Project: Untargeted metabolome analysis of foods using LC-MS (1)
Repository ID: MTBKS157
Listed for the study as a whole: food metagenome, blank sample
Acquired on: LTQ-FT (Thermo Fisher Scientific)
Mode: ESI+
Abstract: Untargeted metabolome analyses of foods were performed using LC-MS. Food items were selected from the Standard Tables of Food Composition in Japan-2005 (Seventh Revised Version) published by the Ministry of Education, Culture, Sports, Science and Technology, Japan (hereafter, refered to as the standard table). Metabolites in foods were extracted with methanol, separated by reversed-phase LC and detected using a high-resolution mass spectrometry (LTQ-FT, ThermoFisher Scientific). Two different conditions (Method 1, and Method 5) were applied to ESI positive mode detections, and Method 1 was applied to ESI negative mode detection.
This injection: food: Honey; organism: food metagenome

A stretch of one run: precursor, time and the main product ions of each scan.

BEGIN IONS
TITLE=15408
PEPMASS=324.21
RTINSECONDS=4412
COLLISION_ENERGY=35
183.6489 16
212.2554 33
268.1844 999
306.4427 57
END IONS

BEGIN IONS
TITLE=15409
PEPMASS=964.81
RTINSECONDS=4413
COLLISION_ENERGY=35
304.3098 263
558.6478 301
593.6778 798
682.3340 869
903.6939 385
946.9863 999
END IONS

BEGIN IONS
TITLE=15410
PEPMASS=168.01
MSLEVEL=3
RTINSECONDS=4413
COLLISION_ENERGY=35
95.8855 89
107.9653 69
110.0064 999
122.1999 46
124.1075 160
125.9531 465
126.9006 319
137.8676 557
139.1367 30
150.0471 947
END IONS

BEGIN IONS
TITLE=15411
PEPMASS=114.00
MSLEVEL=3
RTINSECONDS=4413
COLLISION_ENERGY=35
95.9253 999
END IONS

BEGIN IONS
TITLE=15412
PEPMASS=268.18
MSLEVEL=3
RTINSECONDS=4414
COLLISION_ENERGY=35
183.9662 16
212.1376 999
252.1027 126
END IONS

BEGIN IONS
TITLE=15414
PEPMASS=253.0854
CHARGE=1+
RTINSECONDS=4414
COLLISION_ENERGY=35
103.1255 25
128.8638 78
129.9581 22
151.0122 999
151.8877 91
169.1391 17
185.1444 69
194.1750 21
207.1635 14
223.2001 20
225.0784 155
235.2169 42
238.1027 230
239.1796 30
END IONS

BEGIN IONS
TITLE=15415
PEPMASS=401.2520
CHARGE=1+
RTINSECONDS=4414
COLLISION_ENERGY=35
163.0646 49
233.0100 26
247.1108 91
261.2061 44
271.2653 26
279.1773 30
301.7430 37
327.2014 37
343.1797 25
355.2618 81
355.9993 42
357.6664 61
383.2345 999
384.1671 25
END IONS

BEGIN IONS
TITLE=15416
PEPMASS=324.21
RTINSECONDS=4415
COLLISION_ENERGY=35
212.0690 29
234.1138 14
268.2275 999
276.0268 11
288.1442 10
306.2566 22
END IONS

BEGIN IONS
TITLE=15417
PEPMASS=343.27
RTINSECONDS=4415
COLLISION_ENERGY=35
239.0695 27
247.2535 11
258.7324 26
289.1949 28
294.3662 28
298.0635 20
307.3054 51
325.2414 999
326.0161 36
328.0257 12
END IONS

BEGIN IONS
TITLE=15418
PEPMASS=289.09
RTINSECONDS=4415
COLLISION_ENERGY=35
122.9852 136
127.0599 511
144.9897 138
163.0253 149
184.9862 119
193.0272 73
200.1321 141
222.9796 223
235.1875 119
243.0916 62
247.2595 82
253.1235 596
271.0950 999
280.3463 452
END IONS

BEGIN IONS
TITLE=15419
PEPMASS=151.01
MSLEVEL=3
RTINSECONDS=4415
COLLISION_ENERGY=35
107.0532 999
123.0498 194
END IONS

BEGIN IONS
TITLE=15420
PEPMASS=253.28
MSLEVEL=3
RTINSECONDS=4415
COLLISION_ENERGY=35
150.8020 732
179.0727 999
238.0661 489
END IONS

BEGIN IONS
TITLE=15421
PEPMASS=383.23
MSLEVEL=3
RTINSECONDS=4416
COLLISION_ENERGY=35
158.8382 137
230.2610 311
267.3437 636
285.3773 179
312.7865 253
327.1187 999
341.2811 451
365.4444 239
END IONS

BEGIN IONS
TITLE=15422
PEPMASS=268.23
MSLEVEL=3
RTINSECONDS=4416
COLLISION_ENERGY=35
184.2314 11
212.1592 999
252.2651 45
END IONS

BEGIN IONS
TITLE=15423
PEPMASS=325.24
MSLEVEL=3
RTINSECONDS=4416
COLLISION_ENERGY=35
109.1429 77
125.1166 65
151.1271 121
158.9877 87
171.1216 65
177.0952 104
186.9678 159
197.2472 277
209.0441 68
215.0491 67
247.3017 729
277.5418 171
289.0934 137
307.2652 999
END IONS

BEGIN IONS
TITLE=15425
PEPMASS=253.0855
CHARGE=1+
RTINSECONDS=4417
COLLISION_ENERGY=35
129.0119 88
150.9259 999
151.9720 94
165.1457 29
167.0592 30
179.1874 23
182.2184 22
185.2286 30
197.1231 89
198.1968 26
225.0228 135
235.1474 60
238.1346 132
251.0428 26
END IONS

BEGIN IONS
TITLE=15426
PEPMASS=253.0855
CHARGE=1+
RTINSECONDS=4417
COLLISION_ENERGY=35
151.0682 999
152.0460 327
164.8406 35
166.0567 58
167.0908 53
172.1549 61
210.9370 38
224.9675 89
226.1319 43
227.1106 36
238.1719 86
239.2227 115
244.7219 42
251.0558 56
END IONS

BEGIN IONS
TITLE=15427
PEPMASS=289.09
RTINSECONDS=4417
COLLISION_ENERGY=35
126.9495 398
144.8409 127
169.0597 85
179.1378 45
199.0984 52
200.0301 123
211.0045 78
217.0016 50
223.0654 147
242.9488 75
253.2572 85
259.1483 60
271.0470 999
280.1514 233
END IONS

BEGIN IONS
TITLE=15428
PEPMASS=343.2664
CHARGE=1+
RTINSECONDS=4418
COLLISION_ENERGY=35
220.9620 24
270.8788 10
288.9635 14
294.2355 47
307.2205 42
325.2407 999
END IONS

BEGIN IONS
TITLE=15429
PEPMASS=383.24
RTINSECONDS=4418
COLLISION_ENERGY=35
257.1490 75
271.1657 157
281.0963 179
285.0054 358
295.0909 110
299.1050 571
309.1137 211
313.1547 999
327.1730 553
329.0394 70
337.3335 92
341.0851 75
347.1006 313
365.1812 817
END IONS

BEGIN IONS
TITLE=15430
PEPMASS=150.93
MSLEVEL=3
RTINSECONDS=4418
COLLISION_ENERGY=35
106.9249 530
123.0075 999
END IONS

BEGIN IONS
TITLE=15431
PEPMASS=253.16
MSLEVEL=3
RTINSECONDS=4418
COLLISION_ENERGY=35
151.0462 999
END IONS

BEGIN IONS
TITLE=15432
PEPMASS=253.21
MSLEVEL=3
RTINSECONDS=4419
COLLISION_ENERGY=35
82.9605 56
119.0434 181
132.8948 256
151.1142 999
185.1700 103
206.7992 108
225.1451 285
238.1790 443
239.1229 68
END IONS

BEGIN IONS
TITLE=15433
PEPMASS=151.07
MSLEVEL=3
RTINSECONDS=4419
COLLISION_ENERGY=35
95.2075 999
END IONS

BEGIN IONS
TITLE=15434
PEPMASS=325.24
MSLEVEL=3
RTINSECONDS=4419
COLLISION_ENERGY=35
157.2399 75
159.0310 88
163.0337 132
169.1296 137
170.9207 324
184.9965 153
193.2843 114
197.2546 102
212.7962 92
223.3395 81
247.3116 466
277.1362 176
289.3233 120
307.1945 999
END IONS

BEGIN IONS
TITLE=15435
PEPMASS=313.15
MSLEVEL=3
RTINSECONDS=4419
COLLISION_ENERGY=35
212.6307 205
230.9080 173
248.7733 116
249.5139 47
253.1778 53
259.1536 227
266.9254 180
277.1304 568
295.2602 999
END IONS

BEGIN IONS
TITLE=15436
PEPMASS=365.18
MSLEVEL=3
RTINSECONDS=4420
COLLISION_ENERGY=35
220.4725 25
223.0330 84
227.1359 17
259.4271 40
265.4061 45
277.1315 36
281.2120 50
301.2354 83
307.8657 28
309.2932 24
319.2045 182
329.3365 41
330.0547 57
347.2800 999
END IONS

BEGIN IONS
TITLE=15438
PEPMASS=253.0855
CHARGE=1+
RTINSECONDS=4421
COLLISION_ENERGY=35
102.9765 31
123.1032 34
128.9622 101
130.0117 27
151.0378 999
152.0574 66
165.8160 53
167.0912 75
168.9219 33
184.8914 18
217.0996 20
225.1645 88
226.1248 39
238.1533 165
END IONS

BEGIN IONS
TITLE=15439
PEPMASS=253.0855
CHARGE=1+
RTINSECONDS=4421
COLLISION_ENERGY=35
102.9343 43
128.9098 102
150.9470 999
152.0163 185
178.9789 32
183.0909 42
185.0684 59
191.2245 41
198.0790 53
211.0570 33
225.1275 104
226.2138 61
238.0562 174
239.0888 106
END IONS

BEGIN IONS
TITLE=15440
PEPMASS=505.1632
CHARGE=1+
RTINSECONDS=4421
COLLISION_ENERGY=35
253.2284 999
327.2533 32
339.1083 92
343.2154 40
349.3652 32
390.3991 25
415.1957 257
442.0818 173
445.4631 117
458.7941 95
470.2267 27
475.0089 126
487.1761 541
488.5509 66
END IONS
